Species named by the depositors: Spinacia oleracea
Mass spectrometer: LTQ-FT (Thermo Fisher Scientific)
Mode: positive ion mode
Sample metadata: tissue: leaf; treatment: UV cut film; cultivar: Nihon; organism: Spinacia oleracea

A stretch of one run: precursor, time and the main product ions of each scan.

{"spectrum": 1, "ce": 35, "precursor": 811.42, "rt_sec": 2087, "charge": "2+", "peaks": [[308.19, 3], [666.11, 22], [667.01, 5], [671.19, 2], [671.98, 2], [680.06, 69], [680.94, 16], [722.65, 17], [723.40, 6], [727.63, 4], [728.28, 2], [736.58, 100], [737.45, 17], [788.12, 15], [788.86, 5], [793.04, 6], [794.00, 6], [994.35, 5], [995.42, 3], [1065.33, 7], [1066.36, 6], [1164.42, 17], [1165.45, 16], [1166.51, 5], [1221.49, 10], [1222.49, 8], [1223.45, 2]]}

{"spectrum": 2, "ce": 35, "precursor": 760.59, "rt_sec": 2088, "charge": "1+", "peaks": [[281.07, 15], [342.96, 12], [419.16, 28], [478.40, 55], [494.06, 33], [496.23, 49], [504.46, 100], [506.40, 23], [522.35, 28], [577.35, 95], [587.82, 10], [609.45, 27], [647.47, 19], [696.99, 8], [728.23, 22]]}

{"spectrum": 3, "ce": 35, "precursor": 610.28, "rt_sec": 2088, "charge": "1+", "peaks": [[174.15, 4], [192.20, 2], [195.11, 17], [224.22, 3], [236.18, 10], [348.19, 3], [365.18, 13], [366.22, 5], [368.22, 10], [369.24, 2], [397.26, 100], [398.23, 22], [413.29, 2], [434.20, 3], [436.14, 13], [437.22, 3], [448.17, 99], [449.19, 22], [577.22, 24], [578.26, 8], [591.27, 3], [592.20, 3]]}

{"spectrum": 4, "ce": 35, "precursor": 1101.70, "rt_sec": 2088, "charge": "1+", "peaks": [[339.10, 6], [372.21, 3], [391.19, 4], [485.30, 15], [486.26, 10], [504.28, 6], [514.19, 4], [536.35, 3], [579.22, 2], [598.29, 2], [607.36, 12], [619.35, 3], [632.30, 4], [637.42, 2], [647.30, 30], [665.25, 100], [745.23, 3], [859.32, 3], [891.43, 6], [892.42, 6], [970.44, 6], [988.36, 4], [1043.37, 23], [1083.58, 20]]}

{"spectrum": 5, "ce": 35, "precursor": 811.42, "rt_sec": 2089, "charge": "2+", "peaks": [[308.31, 3], [421.37, 2], [657.49, 3], [666.10, 26], [666.93, 4], [671.25, 3], [680.09, 74], [680.98, 15], [722.67, 19], [723.46, 5], [727.47, 3], [728.19, 6], [736.58, 100], [737.55, 22], [788.10, 17], [789.10, 6], [793.17, 7], [793.87, 7], [994.42, 4], [995.43, 4], [1065.39, 11], [1066.44, 7], [1164.47, 20], [1165.46, 20], [1166.58, 6], [1221.43, 11], [1222.40, 9], [1223.51, 5]]}

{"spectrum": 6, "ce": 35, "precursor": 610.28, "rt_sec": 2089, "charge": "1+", "peaks": [[174.08, 4], [192.08, 2], [195.11, 18], [224.10, 3], [236.14, 9], [336.12, 3], [365.20, 13], [366.20, 5], [368.22, 11], [369.34, 3], [380.33, 2], [397.20, 100], [398.31, 23], [404.16, 2], [434.25, 3], [436.07, 12], [437.10, 3], [448.16, 96], [449.14, 24], [577.23, 24], [578.22, 8], [592.18, 3]]}

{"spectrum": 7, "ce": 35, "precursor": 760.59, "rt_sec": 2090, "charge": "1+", "peaks": [[417.03, 9], [431.12, 6], [455.27, 11], [478.27, 63], [496.48, 21], [503.26, 12], [504.22, 100], [504.86, 9], [522.48, 18], [574.59, 8], [616.23, 14], [619.65, 10], [644.32, 5], [666.16, 11], [691.79, 24], [705.59, 5], [706.62, 23], [713.30, 4], [742.09, 11]]}

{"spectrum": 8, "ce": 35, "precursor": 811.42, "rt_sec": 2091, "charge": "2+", "peaks": [[308.23, 3], [456.09, 2], [666.15, 19], [671.27, 3], [680.04, 61], [681.04, 12], [722.57, 16], [723.45, 3], [727.58, 5], [728.43, 2], [736.55, 100], [737.52, 18], [788.10, 14], [788.93, 4], [793.08, 7], [793.99, 3], [994.37, 5], [995.48, 4], [1065.33, 8], [1066.42, 5], [1164.43, 17], [1165.45, 16], [1166.41, 4], [1221.43, 11], [1222.43, 8], [1223.55, 2]]}

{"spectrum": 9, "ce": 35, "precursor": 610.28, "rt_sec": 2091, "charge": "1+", "peaks": [[174.22, 3], [192.07, 3], [195.05, 17], [196.18, 2], [236.17, 11], [336.17, 2], [348.14, 3], [365.21, 16], [366.28, 7], [368.14, 12], [369.20, 2], [380.11, 3], [397.21, 96], [398.20, 29], [434.28, 3], [435.45, 2], [436.23, 11], [437.20, 3], [448.20, 100], [449.29, 26], [577.20, 23], [578.18, 9], [591.15, 3], [592.24, 2]]}

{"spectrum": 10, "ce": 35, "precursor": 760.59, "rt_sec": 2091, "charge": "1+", "peaks": [[265.32, 6], [267.78, 10], [416.99, 5], [419.07, 3], [424.59, 9], [470.92, 8], [478.34, 53], [496.40, 74], [503.29, 3], [504.34, 100], [522.12, 10], [538.82, 3], [541.56, 6], [577.69, 9], [598.04, 3], [619.45, 3], [629.59, 3], [742.15, 10]]}

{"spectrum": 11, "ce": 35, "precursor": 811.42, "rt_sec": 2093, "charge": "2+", "peaks": [[308.19, 2], [456.16, 3], [666.04, 26], [666.84, 5], [680.04, 69], [680.89, 13], [722.34, 7], [723.13, 14], [727.63, 4], [728.47, 4], [736.59, 100], [737.40, 22], [787.88, 9], [788.56, 11], [793.04, 6], [793.93, 6], [994.42, 3], [995.42, 3], [1065.35, 8], [1066.44, 7], [1164.42, 18], [1165.44, 19], [1166.38, 5], [1221.40, 8], [1222.48, 8], [1223.58, 3]]}

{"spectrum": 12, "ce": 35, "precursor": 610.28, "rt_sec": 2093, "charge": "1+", "peaks": [[174.06, 4], [192.12, 3], [195.08, 19], [196.13, 2], [224.22, 3], [236.13, 8], [336.24, 3], [365.22, 15], [366.20, 5], [368.17, 11], [369.28, 2], [380.16, 3], [397.26, 95], [398.27, 22], [434.16, 3], [436.16, 12], [437.28, 2], [448.19, 100], [449.23, 20], [577.19, 22], [578.23, 9], [591.29, 2], [592.24, 2]]}

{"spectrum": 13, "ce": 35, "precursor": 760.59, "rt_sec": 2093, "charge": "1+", "peaks": [[240.19, 8], [280.88, 7], [309.18, 15], [350.18, 4], [429.26, 18], [478.40, 59], [480.37, 22], [496.45, 72], [504.23, 100], [524.39, 12], [575.16, 13], [576.32, 13], [577.41, 43], [626.28, 11], [629.36, 33], [677.50, 12]]}

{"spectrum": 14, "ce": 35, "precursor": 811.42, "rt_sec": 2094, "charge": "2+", "peaks": [[308.24, 4], [538.15, 2], [666.09, 24], [666.92, 4], [679.84, 34], [680.47, 39], [722.67, 21], [723.61, 3], [727.51, 6], [728.28, 2], [736.53, 100], [737.42, 15], [780.26, 3], [787.80, 7], [788.52, 10], [793.20, 6], [793.85, 4], [994.36, 4], [995.34, 4], [1065.40, 8], [1066.43, 6], [1164.39, 20], [1165.53, 15], [1166.61, 4], [1221.46, 12], [1222.50, 7], [1223.49, 3]]}

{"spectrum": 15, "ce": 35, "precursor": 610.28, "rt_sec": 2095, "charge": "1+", "peaks": [[174.16, 3], [192.17, 3], [195.14, 18], [224.28, 3], [236.22, 8], [348.15, 2], [365.19, 14], [366.25, 5], [368.25, 10], [369.17, 3], [397.17, 100], [398.26, 27], [434.25, 3], [436.11, 12], [437.14, 2], [448.17, 96], [449.16, 26], [577.21, 22], [578.24, 9], [591.27, 2], [592.20, 3]]}

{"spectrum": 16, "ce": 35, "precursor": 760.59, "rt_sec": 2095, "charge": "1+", "peaks": [[282.18, 13], [283.02, 25], [340.86, 15], [359.35, 10], [402.48, 18], [478.51, 69], [489.49, 14], [496.17, 100], [504.27, 98], [522.36, 20], [524.14, 11], [549.13, 15], [576.41, 15], [604.34, 16], [732.27, 20]]}

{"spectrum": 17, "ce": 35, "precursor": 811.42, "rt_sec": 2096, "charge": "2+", "peaks": [[308.25, 3], [439.09, 2], [666.02, 24], [666.85, 5], [679.72, 33], [680.45, 49], [681.36, 4], [722.57, 19], [723.38, 7], [727.36, 2], [728.04, 8], [736.57, 100], [737.48, 21], [780.48, 2], [788.07, 14], [788.92, 4], [792.80, 4], [793.60, 6], [994.42, 6], [995.40, 3], [1065.36, 9], [1066.38, 8], [1164.43, 18], [1165.42, 15], [1166.40, 4], [1221.44, 10], [1222.51, 11], [1223.48, 2]]}

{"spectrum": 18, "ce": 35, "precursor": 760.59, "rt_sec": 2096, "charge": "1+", "peaks": [[282.27, 13], [309.19, 13], [400.04, 11], [424.39, 3], [445.38, 8], [468.57, 8], [478.34, 42], [496.32, 100], [503.41, 30], [504.36, 80], [506.28, 10], [524.70, 4], [551.52, 4], [577.42, 21], [618.22, 11], [619.49, 7], [629.87, 22], [640.38, 8], [666.11, 20], [705.44, 10], [728.15, 6]]}

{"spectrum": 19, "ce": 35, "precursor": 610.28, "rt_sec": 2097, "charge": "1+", "peaks": [[174.22, 3], [195.07, 15], [224.12, 2], [236.25, 9], [336.07, 2], [365.19, 15], [366.29, 4], [368.12, 11], [369.26, 3], [380.18, 2], [397.23, 93], [398.20, 25], [434.15, 3], [436.20, 13], [437.28, 3], [448.20, 100], [449.31, 23], [577.21, 22], [578.25, 9], [591.29, 3], [592.30, 3]]}

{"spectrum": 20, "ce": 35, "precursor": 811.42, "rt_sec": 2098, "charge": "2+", "peaks": [[308.30, 3], [666.04, 21], [666.95, 4], [671.48, 3], [679.78, 29], [680.44, 40], [681.63, 2], [722.64, 16], [723.50, 2], [727.61, 7], [736.55, 100], [737.45, 15], [787.79, 6], [788.42, 10], [793.11, 7], [794.01, 3], [994.36, 4], [995.38, 2], [1065.44, 8], [1066.47, 4], [1164.44, 16], [1165.46, 14], [1166.48, 4], [1221.51, 9], [1222.53, 7], [1223.57, 2]]}

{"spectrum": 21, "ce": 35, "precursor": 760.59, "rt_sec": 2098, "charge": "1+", "peaks": [[236.37, 23], [347.11, 4], [355.17, 13], [391.32, 15], [437.13, 12], [457.35, 6], [478.51, 78], [480.31, 7], [496.35, 100], [497.17, 19], [504.25, 57], [514.35, 6], [522.25, 27], [533.76, 9], [576.13, 6], [616.55, 10], [619.39, 10], [623.47, 11], [710.55, 16], [724.47, 9], [732.57, 7]]}

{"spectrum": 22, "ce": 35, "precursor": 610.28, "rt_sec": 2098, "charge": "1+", "peaks": [[174.08, 3], [195.07, 16], [224.13, 3], [236.24, 9], [336.12, 2], [348.21, 2], [365.21, 14], [366.24, 4], [368.21, 11], [369.30, 2], [397.27, 93], [398.28, 23], [413.20, 2], [434.17, 4], [436.08, 12], [437.21, 2], [448.19, 100], [449.22, 22], [577.24, 23], [578.22, 11], [591.22, 2], [592.18, 3]]}

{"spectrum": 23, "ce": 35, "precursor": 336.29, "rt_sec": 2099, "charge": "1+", "peaks": [[277.20, 100]]}

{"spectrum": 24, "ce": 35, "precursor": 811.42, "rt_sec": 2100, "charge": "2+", "peaks": [[308.29, 3], [538.27, 2], [665.74, 12], [666.48, 15], [679.99, 66], [680.92, 15], [722.64, 20], [723.44, 4], [727.74, 6], [736.53, 100], [737.41, 23], [780.23, 3], [788.06, 14], [788.89, 3], [792.77, 4], [793.68, 9], [994.47, 5], [995.39, 3], [1065.39, 10], [1066.46, 6], [1067.45, 2], [1164.47, 21], [1165.51, 15], [1166.52, 4], [1221.49, 11], [1222.47, 10], [1223.47, 3]]}

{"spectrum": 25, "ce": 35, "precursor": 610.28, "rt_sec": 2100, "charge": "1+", "peaks": [[174.21, 4], [195.11, 18], [224.20, 3], [236.20, 8], [365.20, 14], [366.23, 5], [368.14, 12], [369.23, 2], [397.18, 100], [398.23, 22], [413.19, 2], [434.23, 3], [436.10, 13], [437.10, 2], [448.20, 97], [449.23, 22], [577.25, 22], [578.36, 9], [591.18, 3], [592.23, 3]]}

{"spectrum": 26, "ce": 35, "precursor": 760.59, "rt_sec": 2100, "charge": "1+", "peaks": [[327.08, 7], [419.18, 7], [444.53, 17], [478.32, 39], [496.38, 88], [502.89, 20], [504.36, 100], [506.52, 26], [575.48, 8], [577.00, 12], [583.37, 10], [619.41, 9], [688.37, 22], [689.61, 20]]}

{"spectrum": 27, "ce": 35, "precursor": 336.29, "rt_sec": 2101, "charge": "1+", "peaks": [[277.19, 100]]}

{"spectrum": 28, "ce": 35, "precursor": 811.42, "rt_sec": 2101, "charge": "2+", "peaks": [[308.09, 5], [421.17, 2], [666.07, 23], [666.92, 6], [680.09, 67], [680.92, 16], [714.19, 2], [722.30, 4], [722.99, 12], [727.72, 5], [728.63, 3], [736.63, 100], [737.46, 21], [787.80, 5], [788.56, 12], [793.19, 6], [794.04, 5], [994.36, 4], [995.54, 3], [1065.36, 5], [1066.38, 10], [1067.49, 3], [1164.47, 16], [1165.46, 18], [1166.35, 7], [1221.53, 6], [1222.43, 11], [1223.40, 4]]}

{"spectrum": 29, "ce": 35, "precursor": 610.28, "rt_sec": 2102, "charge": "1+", "peaks": [[174.08, 3], [192.22, 2], [195.10, 17], [224.24, 3], [236.12, 10], [365.22, 15], [366.20, 5], [368.21, 12], [369.34, 2], [380.23, 2], [397.20, 97], [398.22, 25], [404.27, 2], [413.24, 2], [434.29, 3], [436.14, 13], [437.15, 3], [448.15, 100], [449.27, 23], [577.23, 24], [578.21, 9], [591.34, 3], [592.35, 3]]}

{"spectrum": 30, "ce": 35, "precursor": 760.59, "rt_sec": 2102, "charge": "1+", "peaks": [[251.11, 2], [280.88, 5], [313.47, 3], [317.32, 7], [339.20, 9], [352.38, 5], [425.98, 2], [472.07, 4], [478.38, 39], [496.28, 27], [502.12, 5], [503.44, 15], [504.52, 100], [506.31, 11], [522.33, 10], [559.02, 7], [575.44, 7], [577.51, 10], [595.36, 4], [611.94, 4], [619.01, 10], [619.71, 3], [742.21, 4]]}

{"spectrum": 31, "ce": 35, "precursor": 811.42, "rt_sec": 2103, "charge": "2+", "peaks": [[308.15, 3], [439.33, 2], [665.79, 11], [666.51, 13], [671.19, 3], [680.03, 71], [680.93, 12], [714.09, 2], [722.28, 10], [722.99, 12], [727.66, 8], [728.46, 3], [736.57, 100], [737.54, 19], [788.08, 13], [788.89, 6], [793.22, 9], [793.97, 4], [994.37, 6], [995.26, 2], [1065.32, 8], [1066.45, 5], [1164.45, 17], [1165.48, 14], [1166.44, 4], [1221.49, 10], [1222.47, 10], [1223.52, 4]]}

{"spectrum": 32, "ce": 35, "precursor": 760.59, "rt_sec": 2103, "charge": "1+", "peaks": [[355.65, 14], [411.11, 26], [476.47, 9], [478.41, 33], [479.15, 11], [496.41, 100], [504.24, 58], [506.63, 5], [522.34, 27], [536.38, 6], [551.08, 31], [575.48, 8], [638.96, 8], [702.80, 8], [714.48, 35]]}

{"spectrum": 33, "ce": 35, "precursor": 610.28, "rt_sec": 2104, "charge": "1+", "peaks": [[174.11, 4], [192.27, 2], [195.12, 18], [224.25, 3], [236.15, 10], [336.17, 3], [348.26, 3], [365.23, 15], [366.23, 5], [368.19, 12], [369.19, 3], [397.23, 100], [398.32, 25], [413.19, 2], [434.18, 3], [436.16, 12], [437.22, 3], [448.14, 100], [449.17, 24], [577.22, 23], [578.29, 9], [591.16, 3], [592.18, 3]]}

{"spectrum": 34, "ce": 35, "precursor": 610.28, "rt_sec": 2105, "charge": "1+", "peaks": [[174.15, 2], [192.14, 2], [195.07, 20], [196.20, 2], [224.28, 2], [236.20, 8], [348.24, 3], [365.16, 11], [366.32, 5], [368.22, 9], [369.32, 3], [380.35, 2], [397.16, 87], [398.24, 28], [434.18, 4], [436.12, 15], [437.25, 4], [448.14, 100], [449.13, 29], [577.21, 20], [578.34, 9], [592.27, 2]]}

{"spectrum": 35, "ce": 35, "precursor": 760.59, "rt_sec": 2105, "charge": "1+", "peaks": [[281.28, 24], [290.38, 16], [360.81, 4], [376.15, 29], [379.42, 7], [419.23, 8], [457.44, 11], [476.31, 22], [478.29, 100], [479.26, 49], [496.31, 89], [497.85, 6], [502.58, 38], [503.43, 21], [504.28, 98], [575.27, 8], [577.27, 15], [619.33, 22], [670.43, 17], [709.84, 26], [741.74, 23]]}

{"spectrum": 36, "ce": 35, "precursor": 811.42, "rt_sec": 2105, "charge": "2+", "peaks": [[308.21, 3], [666.01, 20], [666.91, 5], [671.56, 3], [680.03, 74], [680.97, 11], [722.64, 21], [723.44, 5], [727.29, 3], [727.92, 4], [736.55, 100], [737.45, 19], [788.02, 15], [789.01, 4], [793.17, 7], [794.12, 4], [994.34, 4], [995.50, 3], [1065.40, 10], [1066.51, 5], [1164.44, 17], [1165.50, 15], [1166.49, 4], [1221.54, 9], [1222.46, 8], [1223.40, 3], [1359.46, 2]]}

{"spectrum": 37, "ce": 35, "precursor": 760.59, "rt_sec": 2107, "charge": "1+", "peaks": [[241.20, 4], [265.21, 17], [281.30, 5], [342.26, 5], [357.05, 16], [392.15, 6], [419.13, 6], [430.77, 10], [445.29, 9], [478.39, 27], [496.47, 79], [503.18, 8], [504.21, 100], [506.32, 4], [521.10, 4], [522.11, 8], [524.14, 6], [575.06, 4], [577.38, 11], [597.47, 9], [619.90, 4], [648.26, 4], [741.98, 10], [743.52, 4]]}

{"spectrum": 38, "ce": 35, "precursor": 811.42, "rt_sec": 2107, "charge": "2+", "peaks": [[308.27, 7], [456.24, 4], [538.19, 4], [666.07, 38], [666.92, 7], [671.13, 5], [679.79, 58], [680.52, 63], [722.70, 31], [723.52, 6], [728.06, 12], [736.24, 75], [736.94, 100], [738.03, 3], [788.03, 27], [789.02, 8], [793.12, 9], [793.87, 8], [994.37, 8], [995.37, 5], [1065.40, 13], [1066.38, 11], [1164.49, 31], [1165.51, 24], [1166.49, 8], [1221.41, 17], [1222.38, 15], [1223.38, 6]]}

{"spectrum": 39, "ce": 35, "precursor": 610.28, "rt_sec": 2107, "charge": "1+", "peaks": [[174.12, 3], [192.14, 2], [195.12, 20], [236.18, 10], [348.37, 2], [365.21, 14], [366.24, 5], [368.23, 12], [369.25, 3], [397.20, 95], [398.25, 26], [404.14, 2], [434.28, 3], [436.07, 13], [437.17, 3], [448.16, 100], [449.18, 22], [577.20, 24], [578.25, 7], [591.22, 2], [592.23, 3]]}

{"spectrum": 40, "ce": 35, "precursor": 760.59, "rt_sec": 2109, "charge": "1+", "peaks": [[251.22, 11], [266.79, 13], [431.00, 94], [445.35, 42], [476.16, 54], [478.25, 56], [479.74, 15], [496.27, 77], [503.42, 87], [504.40, 78], [575.63, 26], [577.38, 96], [618.34, 43], [630.29, 31], [642.00, 45], [686.70, 100]]}

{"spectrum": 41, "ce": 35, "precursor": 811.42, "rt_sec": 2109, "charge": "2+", "peaks": [[308.24, 5], [421.24, 4], [666.04, 39], [666.88, 10], [671.02, 4], [680.07, 100], [681.01, 18], [722.29, 14], [723.00, 17], [727.59, 9], [728.48, 5], [736.32, 86], [736.97, 99], [780.34, 4], [787.78, 14], [788.51, 21], [793.11, 13], [793.99, 7], [994.36, 7], [995.43, 6], [1065.37, 16], [1066.38, 10], [1164.48, 34], [1165.49, 26], [1166.51, 6], [1221.46, 11], [1222.47, 12], [1223.56, 4]]}

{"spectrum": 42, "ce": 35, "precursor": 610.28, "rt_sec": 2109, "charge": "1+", "peaks": [[174.20, 3], [192.15, 2], [195.10, 17], [224.18, 3], [236.08, 9], [336.21, 3], [348.13, 2], [365.20, 13], [366.29, 5], [368.13, 11], [369.25, 3], [397.21, 100], [398.21, 25], [434.20, 3], [436.14, 13], [437.19, 2], [448.11, 100], [449.16, 21], [577.21, 23], [578.30, 10], [592.27, 3]]}

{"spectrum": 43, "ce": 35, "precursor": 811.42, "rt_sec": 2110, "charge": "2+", "peaks": [[308.31, 4], [665.76, 12], [666.51, 16], [671.00, 2], [672.01, 2], [680.04, 66], [680.94, 14], [722.30, 8], [723.03, 11], [727.69, 5], [728.45, 3], [736.55, 100], [737.40, 21], [780.30, 2], [788.08, 15], [788.89, 5], [793.04, 8], [794.03, 5], [994.44, 5], [995.46, 3], [1065.39, 8], [1066.41, 6], [1164.47, 23], [1165.45, 16], [1166.51, 4], [1221.49, 10], [1222.47, 9], [1223.50, 3]]}

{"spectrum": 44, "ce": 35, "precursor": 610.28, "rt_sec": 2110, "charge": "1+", "peaks": [[174.17, 3], [192.19, 2], [195.05, 19], [224.10, 3], [236.17, 10], [336.19, 2], [348.15, 3], [365.21, 14], [366.27, 5], [368.14, 11], [397.22, 100], [398.23, 25], [434.15, 3], [436.15, 11], [448.19, 97], [449.21, 22], [577.19, 26], [578.22, 8], [592.39, 3]]}

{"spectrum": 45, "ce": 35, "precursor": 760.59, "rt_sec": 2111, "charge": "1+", "peaks": [[306.34, 6], [394.10, 6], [419.24, 10], [424.24, 4], [429.79, 10], [457.27, 10], [476.58, 19], [478.43, 90], [496.24, 49], [497.40, 7], [504.30, 100], [522.38, 55], [524.51, 9], [561.28, 13], [574.96, 6], [575.65, 9], [577.62, 18], [741.98, 6]]}

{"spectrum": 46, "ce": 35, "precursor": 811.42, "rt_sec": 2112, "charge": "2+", "peaks": [[308.29, 3], [439.16, 3], [538.30, 3], [666.05, 24], [666.97, 7], [680.05, 62], [680.97, 12], [722.32, 11], [723.02, 14], [727.60, 5], [736.55, 100], [737.33, 23], [737.96, 4], [780.37, 2], [787.74, 4], [788.58, 15], [793.17, 7], [794.01, 3], [994.38, 4], [995.40, 3], [1065.43, 8], [1066.49, 7], [1164.40, 17], [1165.42, 16], [1166.46, 4], [1221.49, 8], [1222.52, 8], [1223.44, 3]]}

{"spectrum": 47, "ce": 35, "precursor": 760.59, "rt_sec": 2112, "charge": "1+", "peaks": [[228.45, 5], [251.21, 8], [283.07, 7], [308.49, 7], [325.12, 7], [417.19, 8], [476.36, 6], [478.41, 19], [479.30, 3], [496.22, 100], [502.37, 6], [503.57, 42], [504.38, 71], [575.54, 26], [577.54, 36], [618.66, 6], [619.88, 5], [632.51, 12], [729.23, 6], [742.41, 5]]}

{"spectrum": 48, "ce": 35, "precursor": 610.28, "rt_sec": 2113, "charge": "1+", "peaks": [[174.18, 3], [192.20, 2], [195.16, 18], [196.11, 2], [224.21, 3], [236.15, 9], [336.20, 3], [365.22, 15], [366.30, 5], [368.25, 10], [397.21, 100], [398.21, 23], [404.23, 2], [434.12, 3], [436.09, 13], [437.24, 2], [448.17, 100], [449.32, 22], [577.25, 24], [578.20, 10], [591.19, 2], [592.31, 3]]}

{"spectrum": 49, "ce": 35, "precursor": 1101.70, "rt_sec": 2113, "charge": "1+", "peaks": [[339.23, 5], [372.22, 2], [391.29, 3], [485.32, 15], [486.27, 9], [504.19, 5], [514.20, 3], [536.29, 3], [598.39, 3], [607.32, 12], [637.38, 2], [647.29, 30], [665.30, 100], [745.45, 5], [834.29, 3], [873.92, 2], [891.48, 5], [892.38, 5], [970.41, 2], [988.48, 2], [1043.35, 20], [1083.62, 22]]}

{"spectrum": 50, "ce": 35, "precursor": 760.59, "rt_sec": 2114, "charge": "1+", "peaks": [[281.11, 23], [342.04, 4], [478.35, 100], [496.51, 69], [502.66, 16], [503.45, 6], [504.31, 99], [524.90, 10], [554.21, 76], [575.05, 14], [575.77, 11], [577.11, 10], [619.60, 7], [685.62, 11], [686.57, 14], [688.46, 6], [742.48, 6]]}

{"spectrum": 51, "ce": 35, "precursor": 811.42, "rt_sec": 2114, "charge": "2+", "peaks": [[308.17, 4], [665.76, 12], [666.47, 14], [671.14, 2], [680.07, 66], [680.98, 11], [722.31, 10], [723.00, 10], [727.55, 5], [728.46, 3], [736.50, 100], [737.39, 19], [787.80, 8], [788.52, 10], [793.07, 6], [794.02, 4], [994.37, 4], [995.44, 3], [1065.36, 10], [1066.39, 5], [1164.45, 21], [1165.51, 12], [1166.56, 3], [1221.49, 11], [1222.50, 8], [1223.59, 3]]}
